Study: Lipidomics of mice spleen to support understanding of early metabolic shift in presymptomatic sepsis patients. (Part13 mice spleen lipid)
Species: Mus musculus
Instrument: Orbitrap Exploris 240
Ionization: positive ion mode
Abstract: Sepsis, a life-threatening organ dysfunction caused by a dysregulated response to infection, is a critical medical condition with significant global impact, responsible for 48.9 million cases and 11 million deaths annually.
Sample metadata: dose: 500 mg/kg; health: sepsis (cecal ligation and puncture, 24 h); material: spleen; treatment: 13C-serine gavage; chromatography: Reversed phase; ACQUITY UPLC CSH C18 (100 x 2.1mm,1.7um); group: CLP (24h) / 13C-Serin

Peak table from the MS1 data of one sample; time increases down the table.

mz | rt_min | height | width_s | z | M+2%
1277.354 | 15.85 | 1.1e6 | 3 | 1 | 79
1276.354 | 15.85 | 8.3e5 | 3 | - | -
1332.416 | 15.85 | 2.0e5 | 3 | 1 | -
754.692 | 15.89 | 2.0e5 | 7 | 1 | -
1473.053 | 15.90 | 2.1e5 | 5 | 1 | 54
726.643 | 15.91 | 1.9e5 | 10 | - | -
742.675 | 15.92 | 2.1e6 | 9 | 1 | 14
728.659 | 15.92 | 1.6e6 | 10 | 1 | -
721.553 | 15.92 | 1.4e6 | 9 | 1 | 16
683.601 | 15.92 | 1.0e6 | 9 | 1 | 16
1378.458 | 15.92 | 4.9e5 | 3 | 1 | -
741.652 | 15.93 | 2.6e5 | 5 | - | -
989.849 | 15.94 | 4.6e5 | 4 | 1 | 17
495.428 | 15.94 | 3.6e5 | 4 | 2 | -
730.664 | 15.95 | 2.6e5 | 9 | 1 | -
898.771 | 15.98 | 6.4e5 | 7 | - | -
954.833 | 15.98 | 2.3e5 | 11 | 1 | 28
824.766 | 16.00 | 7.5e5 | 6 | 1 | 23
903.726 | 16.00 | 3.5e5 | 9 | 1 | 21
919.701 | 16.00 | 2.3e5 | 7 | 1 | 31
1350.372 | 16.04 | 6.7e5 | 3 | 1 | -
768.708 | 16.06 | 5.1e5 | 7 | 1 | -
1453.478 | 16.10 | 4.5e5 | 4 | 1 | 90
1452.477 | 16.10 | 2.8e5 | 4 | - | -
899.781 | 16.12 | 5.1e5 | 6 | 2 | -
899.279 | 16.12 | 2.5e5 | 3 | - | -
794.723 | 16.12 | 2.2e5 | 7 | 1 | -
820.738 | 16.12 | 2.1e5 | 11 | - | -
1063.303 | 16.13 | 2.2e6 | 3 | 2 | -
846.754 | 16.13 | 2.1e5 | 8 | 1 | -
872.771 | 16.16 | 4.4e5 | 6 | 1 | 23
877.725 | 16.16 | 2.1e5 | 5 | 1 | -
898.785 | 16.17 | 4.1e5 | 5 | - | -
928.833 | 16.17 | 2.0e5 | 5 | 1 | -
903.740 | 16.19 | 2.0e5 | 6 | 1 | -
954.846 | 16.19 | 1.9e5 | 5 | 1 | -
735.548 | 16.20 | 3.2e5 | 5 | - | -
714.619 | 16.20 | 2.9e5 | 5 | 1 | -
1425.392 | 16.22 | 7.7e5 | 3 | 1 | 83
1424.391 | 16.22 | 5.2e5 | 4 | - | -
782.723 | 16.22 | 3.8e5 | 9 | 1 | 20
838.786 | 16.22 | 2.4e5 | 7 | - | -
787.678 | 16.22 | 2.1e5 | 9 | 1 | -
1100.312 | 16.24 | 1.4e6 | 3 | 2 | -
936.789 | 16.25 | 5.2e5 | 3 | 2 | -
936.289 | 16.25 | 2.6e5 | 3 | - | -
926.802 | 16.30 | 2.6e5 | 11 | 1 | 25
1137.321 | 16.35 | 1.3e6 | 3 | 2 | -
723.535 | 16.35 | 2.4e5 | 44 | 2 | -
856.818 | 16.36 | 1.0e6 | 4 | - | -
855.814 | 16.36 | 7.5e5 | 4 | - | -
913.894 | 16.36 | 5.5e5 | 3 | 1 | -
849.722 | 16.36 | 5.2e5 | 4 | - | -
759.231 | 16.36 | 2.5e5 | 6 | - | -
731.537 | 16.36 | 2.2e5 | 6 | - | -
720.537 | 16.36 | 2.1e5 | 3 | 3 | -
764.574 | 16.36 | 2.1e5 | 19 | - | -
570.547 | 16.36 | 2.0e5 | 3 | - | -
796.739 | 16.37 | 1.6e6 | 5 | 1 | 20
884.855 | 16.37 | 1.2e6 | 4 | - | -
833.747 | 16.37 | 1.1e6 | 5 | - | -
870.834 | 16.37 | 7.5e5 | 5 | - | -
899.877 | 16.37 | 5.3e5 | 5 | 1 | -
902.741 | 16.37 | 4.4e5 | 3 | 1 | -
838.786 | 16.37 | 3.6e5 | 5 | 1 | -
973.297 | 16.37 | 3.4e5 | 4 | - | -
817.668 | 16.37 | 3.1e5 | 5 | - | -
919.730 | 16.37 | 2.6e5 | 4 | 1 | -
810.602 | 16.37 | 1.9e5 | 6 | 1 | -
202.078 | 16.38 | 1.3e6 | 6 | 1 | -
973.797 | 16.38 | 8.5e5 | 3 | 2 | -
852.801 | 16.38 | 7.6e5 | 6 | 1 | 19
822.754 | 16.38 | 6.7e5 | 5 | 1 | -
1499.412 | 16.38 | 3.1e5 | 3 | - | -
203.086 | 16.38 | 2.9e5 | 5 | - | -
801.693 | 16.40 | 6.3e5 | 6 | 1 | -
827.711 | 16.40 | 2.4e5 | 7 | - | -
878.816 | 16.41 | 3.4e5 | 7 | 1 | -
848.770 | 16.42 | 8.7e5 | 6 | 1 | 24
904.832 | 16.42 | 4.3e5 | 5 | 1 | 22
854.731 | 16.42 | 2.6e5 | 7 | 1 | -
869.699 | 16.42 | 2.3e5 | 5 | - | -
874.786 | 16.43 | 1.1e6 | 5 | 1 | 27
879.741 | 16.43 | 5.2e5 | 5 | 1 | 19
930.848 | 16.43 | 5.2e5 | 5 | 1 | 23
892.827 | 16.44 | 6.5e5 | 5 | 1 | 23
900.801 | 16.44 | 6.5e5 | 5 | 1 | -
905.757 | 16.44 | 3.3e5 | 5 | 1 | 21
895.716 | 16.44 | 3.2e5 | 5 | 1 | 27
956.864 | 16.44 | 3.2e5 | 5 | 1 | 33
921.731 | 16.44 | 2.3e5 | 5 | 1 | -
1174.331 | 16.46 | 7.2e5 | 3 | 2 | -
1010.307 | 16.51 | 2.4e5 | 4 | 2 | -
1128.989 | 16.53 | 3.3e5 | 4 | 1 | 38
810.755 | 16.54 | 5.9e5 | 8 | 1 | 16
866.818 | 16.54 | 4.1e5 | 8 | 1 | 18
815.710 | 16.54 | 3.4e5 | 8 | 1 | 23
1211.340 | 16.56 | 4.6e5 | 3 | 2 | -
1248.349 | 16.66 | 3.3e5 | 3 | 2 | -
824.770 | 16.68 | 2.0e6 | 5 | 1 | 16
